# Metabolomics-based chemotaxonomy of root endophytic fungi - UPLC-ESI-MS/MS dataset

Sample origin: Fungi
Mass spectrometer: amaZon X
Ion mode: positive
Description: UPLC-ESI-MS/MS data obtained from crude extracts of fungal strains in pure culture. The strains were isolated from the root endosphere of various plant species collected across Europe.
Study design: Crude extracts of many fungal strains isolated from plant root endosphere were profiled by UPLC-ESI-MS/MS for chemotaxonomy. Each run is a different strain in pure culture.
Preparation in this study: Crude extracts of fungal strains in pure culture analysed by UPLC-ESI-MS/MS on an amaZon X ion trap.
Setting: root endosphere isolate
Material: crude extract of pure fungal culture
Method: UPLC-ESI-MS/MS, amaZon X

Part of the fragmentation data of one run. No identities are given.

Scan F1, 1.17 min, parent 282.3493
<mz>247.222 265.200 263.259 226.069 237.033 245.191 248.251 135.171 205.133 123.054</mz>
<relInt>100 67 23 22 14 14 14 14 13 10</relInt>

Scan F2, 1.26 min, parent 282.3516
<mz>247.202 265.245 226.099 248.227 264.110 163.188 149.143 263.166 237.006 177.182</mz>
<relInt>100 84 26 23 22 21 18 17 12 9</relInt>

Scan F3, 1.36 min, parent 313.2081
<mz>297.116 123.160 257.180 137.152 283.922 109.144 284.772 293.918 172.157 204.989</mz>
<relInt>100 79 69 59 57 54 52 46 46 45</relInt>

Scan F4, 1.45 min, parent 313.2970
<mz>297.250 295.003 237.185 296.180 257.282 293.897 227.147 238.741 123.117 254.007</mz>
<relInt>100 91 56 50 44 38 36 34 34 33</relInt>

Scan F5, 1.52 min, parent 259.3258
<mz>174.020 230.254 240.215 186.974 241.072 167.101 239.166 117.136 241.857 199.929</mz>
<relInt>100 40 24 22 22 19 19 18 16 15</relInt>

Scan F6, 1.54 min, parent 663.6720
<mz>607.312 551.278 552.235 608.316 495.258 496.234 552.468 618.584 616.860 553.232</mz>
<relInt>100 72 34 25 24 15 7 7 6 6</relInt>

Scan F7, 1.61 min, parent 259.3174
<mz>173.958 144.052 230.244 117.108 240.097 131.169 129.077 187.191 242.162 243.086</mz>
<relInt>100 34 33 28 26 26 24 23 22 22</relInt>

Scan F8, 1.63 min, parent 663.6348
<mz>607.350 551.260 552.304 608.308 495.217 496.266 645.134 618.074 609.382 553.288</mz>
<relInt>100 81 36 22 17 17 8 8 8 7</relInt>

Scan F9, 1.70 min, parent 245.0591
<mz>217.109 215.202 121.099 120.064 227.026 188.006 225.073 187.083 212.055 165.104</mz>
<relInt>100 60 45 45 42 41 33 32 32 28</relInt>

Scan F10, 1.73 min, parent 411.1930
<mz>283.188 190.066 289.051 162.146 259.244 393.185 284.136 392.152 287.131 189.034</mz>
<relInt>100 87 56 37 31 24 22 21 21 19</relInt>

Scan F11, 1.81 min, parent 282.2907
<mz>247.230 265.264 137.073 226.085 263.193 266.256 177.116 121.152 264.206 163.168</mz>
<relInt>100 82 33 32 23 19 19 18 16 15</relInt>

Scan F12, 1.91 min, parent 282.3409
<mz>247.226 265.250 263.176 226.094 135.076 266.166 149.190 248.270 121.163 177.090</mz>
<relInt>100 66 36 23 23 17 15 14 14 13</relInt>

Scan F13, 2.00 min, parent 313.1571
<mz>257.183 295.073 123.100 296.290 294.056 293.015 297.041 109.144 137.113 276.964</mz>
<relInt>100 80 75 71 70 67 63 58 58 49</relInt>

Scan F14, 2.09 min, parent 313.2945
<mz>295.114 269.798 257.298 297.125 257.063 109.090 239.224 123.128 272.044 296.322</mz>
<relInt>100 87 67 65 55 53 50 49 48 44</relInt>

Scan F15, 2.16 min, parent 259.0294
<mz>240.878 173.981 203.928 240.305 159.134 230.133 241.821 240.060 187.166 144.093</mz>
<relInt>100 99 78 74 72 67 59 57 56 52</relInt>

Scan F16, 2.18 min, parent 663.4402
<mz>607.320 551.263 495.286 608.334 552.294 496.230 615.642 616.564 616.125 552.768</mz>
<relInt>100 76 29 28 28 14 7 6 6 6</relInt>

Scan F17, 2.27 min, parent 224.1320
<mz>204.006 165.184 205.084 178.101 206.104 195.057 181.054 163.112 128.991 156.022</mz>
<relInt>100 65 60 53 50 42 40 27 25 19</relInt>

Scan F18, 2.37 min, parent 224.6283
<mz>205.138 205.951 177.834 155.928 188.928 207.961 163.834 177.147 222.990 179.085</mz>
<relInt>100 78 71 58 57 39 39 34 34 33</relInt>

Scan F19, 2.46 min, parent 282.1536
<mz>247.215 265.254 226.040 177.147 135.112 111.131 163.113 263.281 262.004 248.168</mz>
<relInt>100 85 29 20 17 16 15 13 12 12</relInt>

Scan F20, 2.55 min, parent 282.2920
<mz>247.223 265.197 226.031 177.148 237.019 109.112 135.136 149.107 264.163 248.237</mz>
<relInt>100 67 31 21 19 18 18 18 14 14</relInt>

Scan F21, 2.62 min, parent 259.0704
<mz>173.976 241.027 214.975 239.170 238.897 144.160 231.015 230.180 240.121 187.067</mz>
<relInt>100 62 45 39 37 36 34 34 33 27</relInt>

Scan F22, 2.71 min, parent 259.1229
<mz>174.045 240.043 202.074 239.018 199.022 242.004 233.772 241.050 196.834 239.790</mz>
<relInt>100 74 70 56 47 47 40 36 31 29</relInt>

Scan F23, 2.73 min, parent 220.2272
<mz>202.105 200.973 161.131 178.991 192.147 181.897 118.035 162.178 203.024 190.146</mz>
<relInt>100 66 48 9 8 6 5 5 4 3</relInt>

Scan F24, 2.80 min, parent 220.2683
<mz>202.131 200.980 161.133 201.216 192.053 159.116 155.046 135.170 101.085 182.960</mz>
<relInt>100 40 38 11 10 10 9 9 6 5</relInt>

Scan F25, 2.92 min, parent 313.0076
<mz>295.135 279.075 109.147 266.977 149.031 252.034 286.003 286.338 296.117 237.156</mz>
<relInt>100 48 47 40 38 38 36 35 29 28</relInt>

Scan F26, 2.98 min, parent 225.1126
<mz>100.090 165.025 182.924 164.022 195.064 149.149 181.027 200.936 205.196 204.943</mz>
<relInt>100 91 58 50 45 44 43 41 40 39</relInt>

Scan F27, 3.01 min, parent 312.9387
<mz>295.175 268.958 249.076 257.197 147.106 251.899 185.041 215.991 122.976 276.998</mz>
<relInt>100 75 60 57 48 48 47 45 41 40</relInt>

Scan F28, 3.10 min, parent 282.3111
<mz>265.228 247.221 135.125 149.135 226.058 177.120 263.202 248.184 264.045 245.131</mz>
<relInt>100 96 28 28 22 21 18 16 15 15</relInt>

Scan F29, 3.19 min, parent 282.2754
<mz>247.209 265.219 263.155 163.163 149.156 226.061 225.869 111.097 248.247 177.060</mz>
<relInt>100 83 24 18 18 15 13 13 13 11</relInt>

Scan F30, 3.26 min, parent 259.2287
<mz>173.938 241.005 221.240 249.229 239.985 239.135 173.084 238.957 144.109 231.888</mz>
<relInt>100 61 17 17 16 16 14 14 13 11</relInt>
